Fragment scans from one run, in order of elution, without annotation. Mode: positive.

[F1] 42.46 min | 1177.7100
{"peaks": [[884.9056, 1452], [885.9351, 4345], [886.8896, 9999], [887.8955, 271], [1134.1348, 258], [1160.0206, 589]]}

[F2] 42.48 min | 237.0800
{"peaks": [[116.9679, 9384], [134.9784, 1123], [152.9890, 320], [195.0358, 9999], [237.0830, 592]]}

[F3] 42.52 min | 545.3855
{"peaks": [[261.1769, 605], [307.3806, 718], [339.3684, 649], [443.7362, 733], [486.4241, 551], [487.5540, 1543], [488.5431, 2780], [489.4462, 9797], [500.4397, 581], [502.7338, 862], [509.7475, 1622], [526.7711, 3892], [527.7191, 9999], [528.5889, 823]]}

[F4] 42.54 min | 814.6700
{"peaks": [[184.1337, 840], [431.4642, 391], [432.3990, 934], [433.4486, 833], [435.3495, 377], [461.2917, 884], [487.5033, 3803], [488.4701, 9999], [489.4556, 7489], [629.7412, 3291], [673.7683, 325], [755.7375, 795], [780.7938, 638], [796.7653, 2827]]}

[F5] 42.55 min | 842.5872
{"peaks": [[120.9661, 1827], [181.0255, 1500], [184.0730, 9999], [284.3311, 687], [313.1216, 720], [361.2736, 1933], [362.2757, 1998], [369.1820, 2408], [370.1859, 1743], [383.2571, 971], [384.2585, 1053], [461.2008, 642], [481.2314, 735], [786.3968, 549]]}

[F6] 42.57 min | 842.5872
{"peaks": [[461.4186, 785], [481.4565, 4126], [482.3674, 5307], [657.8206, 6562], [688.7894, 776], [728.6550, 1334], [730.7384, 535], [786.6493, 3198], [806.7118, 1294], [807.8109, 585], [808.8036, 3664], [824.7758, 9999], [825.7095, 715], [842.5867, 3049]]}

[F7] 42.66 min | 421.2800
{"peaks": [[109.1012, 204], [123.1167, 173], [136.0755, 1076], [137.0958, 142], [251.0810, 2544], [308.1516, 3034], [309.1593, 3813], [321.1591, 587], [322.1632, 232], [350.1986, 5414], [351.2057, 324], [376.2596, 206], [403.2737, 250], [421.2846, 9999]]}

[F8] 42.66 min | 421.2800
{"peaks": [[113.1098, 804], [151.0871, 1049], [155.1596, 878], [275.7356, 1617], [277.2262, 2263], [295.3130, 727], [296.7734, 453], [308.3221, 3178], [309.3122, 8510], [310.3673, 1425], [350.2854, 9999], [375.4478, 452], [404.4163, 1499], [405.4079, 525]]}

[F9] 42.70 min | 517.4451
{"peaks": [[405.4384, 9999], [445.5228, 413], [461.5435, 329], [502.5825, 1355]]}

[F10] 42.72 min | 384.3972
{"peaks": [[103.1392, 7934], [154.0679, 1960], [175.2036, 9171], [185.1965, 1930], [212.2635, 3062], [233.2030, 1813], [244.2974, 1888], [252.2549, 2273], [271.2165, 9999], [273.2178, 1739], [297.0296, 1879], [297.6945, 1726], [311.2370, 2072], [368.4043, 1778]]}

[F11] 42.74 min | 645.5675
{"peaks": [[109.1011, 240], [141.1776, 222], [319.7075, 210], [362.1327, 210], [363.1760, 240], [401.1818, 313], [456.9692, 211], [460.7173, 262], [558.4626, 9999], [625.3883, 205], [628.3826, 1019]]}

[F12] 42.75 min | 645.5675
{"peaks": [[475.5092, 435], [526.6709, 252], [532.6201, 480], [533.6261, 448], [557.8566, 394], [558.6351, 9999], [559.5718, 273], [587.6888, 1389], [589.5350, 687], [599.7370, 342], [600.6082, 339], [609.8422, 353], [627.5961, 3066], [628.6548, 4021]]}

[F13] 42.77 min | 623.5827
{"peaks": [[286.3058, 9999], [287.2532, 323], [511.4599, 546], [547.6890, 3896], [563.6752, 309], [565.6479, 443], [567.5526, 3606], [578.7629, 422], [605.7180, 1473], [606.6968, 499]]}

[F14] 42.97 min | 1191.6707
{"peaks": [[170.9964, 632], [261.0279, 9999], [279.0387, 3447], [321.0490, 1404], [380.2468, 1526], [392.2476, 350], [394.2614, 348], [434.2582, 266], [440.2664, 269], [452.2694, 327], [542.2991, 6762], [900.5802, 5434], [1147.6920, 449], [1191.6687, 677]]}

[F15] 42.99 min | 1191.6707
{"peaks": [[542.4771, 2400], [662.5828, 248], [762.8116, 214], [780.7759, 762], [882.8260, 414], [900.8462, 9999], [1173.9823, 1388]]}

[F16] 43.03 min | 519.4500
{"peaks": [[502.8665, 611], [503.6645, 9999], [504.6623, 3727]]}

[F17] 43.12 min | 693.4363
{"peaks": [[184.1114, 4616], [185.1017, 688], [581.6223, 1404], [591.5955, 377], [619.6719, 1203], [633.7474, 576], [634.7071, 563], [635.5901, 8339], [637.5171, 9999], [647.6712, 687], [665.7081, 8383], [674.8408, 1875], [675.6666, 6030], [676.7597, 690]]}

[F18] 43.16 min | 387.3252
{"peaks": [[135.1574, 1813], [149.1286, 2375], [159.1940, 559], [163.1375, 852], [177.2049, 1593], [187.2328, 2464], [189.2015, 675], [201.2370, 9999], [202.1547, 724], [218.0761, 598], [326.6615, 406], [331.3607, 3745], [351.3866, 476], [367.7155, 583]]}

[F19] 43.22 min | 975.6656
{"peaks": [[349.3419, 4121], [657.9304, 5429], [777.0796, 3819], [862.9767, 4037], [864.0033, 4352], [877.8173, 5576], [890.8629, 6193], [912.7976, 8410], [915.9415, 4093], [931.7775, 4311], [939.9257, 9999], [941.9495, 5289], [957.1138, 8921], [958.0630, 7837]]}

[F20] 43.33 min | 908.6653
{"peaks": [[255.3099, 9999], [255.9690, 1063], [487.5240, 487], [515.5306, 509], [559.6656, 298], [891.2087, 562], [892.0117, 2617]]}

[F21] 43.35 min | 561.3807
{"peaks": [[407.6927, 627], [501.5807, 779], [503.7047, 1176], [504.6913, 2145], [505.5697, 1632], [515.7711, 1447], [517.5681, 794], [518.6230, 1052], [525.7250, 1469], [529.7442, 752], [533.7982, 597], [542.7365, 3336], [543.7106, 9999], [544.7038, 1714]]}

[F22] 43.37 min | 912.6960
{"peaks": [[227.2625, 6625], [228.2214, 331], [255.2924, 9999], [256.0986, 495], [271.2330, 314], [299.3391, 334], [359.3779, 342], [387.4316, 451], [827.7874, 407], [895.1683, 257], [895.9819, 647]]}

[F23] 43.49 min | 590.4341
{"peaks": [[477.6617, 906], [503.5777, 2119], [527.6359, 723], [530.4358, 1372], [531.7292, 706], [532.6708, 1164], [534.4937, 1790], [545.7353, 740], [547.8522, 708], [554.7218, 873], [558.7227, 658], [571.6844, 2128], [572.6747, 8998], [573.6212, 9999]]}

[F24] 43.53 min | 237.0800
{"peaks": [[116.9680, 5209], [134.9785, 751], [152.9890, 215], [195.0359, 9999], [237.0830, 1418]]}

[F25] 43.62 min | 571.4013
{"peaks": [[371.4479, 1714], [454.6581, 863], [511.6788, 1280], [512.8520, 772], [513.6263, 2169], [514.6780, 2506], [515.6947, 2431], [527.5824, 1599], [534.7469, 853], [535.7111, 1448], [552.7385, 7945], [553.7169, 9999], [554.6978, 2788], [563.3176, 1209]]}

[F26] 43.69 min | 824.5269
{"peaks": [[184.1346, 5541], [522.6414, 502], [542.4346, 485], [641.8436, 872], [683.8418, 571], [722.8082, 1312], [739.8018, 749], [763.9186, 451], [765.7651, 4606], [766.7109, 1232], [781.9369, 842], [790.8132, 968], [806.8350, 9999], [807.9464, 682]]}

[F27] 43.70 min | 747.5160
{"peaks": [[184.0731, 9999], [185.0768, 1118], [463.2182, 448]]}

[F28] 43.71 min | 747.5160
{"peaks": [[184.1824, 6271], [185.1215, 1643], [463.3339, 1913], [562.7841, 1650], [589.8229, 1457], [606.7263, 1735], [649.8584, 1418], [684.9647, 2378], [688.0668, 2767], [688.8693, 1939], [689.8279, 3748], [729.9313, 9999], [730.8845, 1900], [736.6340, 1623]]}

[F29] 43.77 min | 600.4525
{"peaks": [[360.3608, 1972], [470.6730, 1019], [513.6100, 6372], [539.6855, 1372], [540.7881, 999], [542.5972, 1019], [543.6558, 3216], [544.6382, 4135], [557.6715, 1434], [558.5425, 1690], [566.9431, 994], [581.7667, 4450], [582.7714, 9999], [583.6866, 4097]]}

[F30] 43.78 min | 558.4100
{"peaks": [[140.1433, 735], [389.1880, 233], [390.1903, 217], [401.2233, 616], [445.2498, 788], [446.2530, 1208], [457.2863, 9999], [501.3116, 211], [502.3163, 446], [513.3486, 5263]]}

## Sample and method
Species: Homo sapiens
Acquired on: LTQ Orbitrap Velos
Study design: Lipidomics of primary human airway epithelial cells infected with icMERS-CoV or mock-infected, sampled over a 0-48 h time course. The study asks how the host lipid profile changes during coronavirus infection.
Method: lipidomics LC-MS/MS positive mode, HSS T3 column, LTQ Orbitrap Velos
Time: 12 h
Treatment: mock infection
Material: primary human airway epithelial cells
Dataset: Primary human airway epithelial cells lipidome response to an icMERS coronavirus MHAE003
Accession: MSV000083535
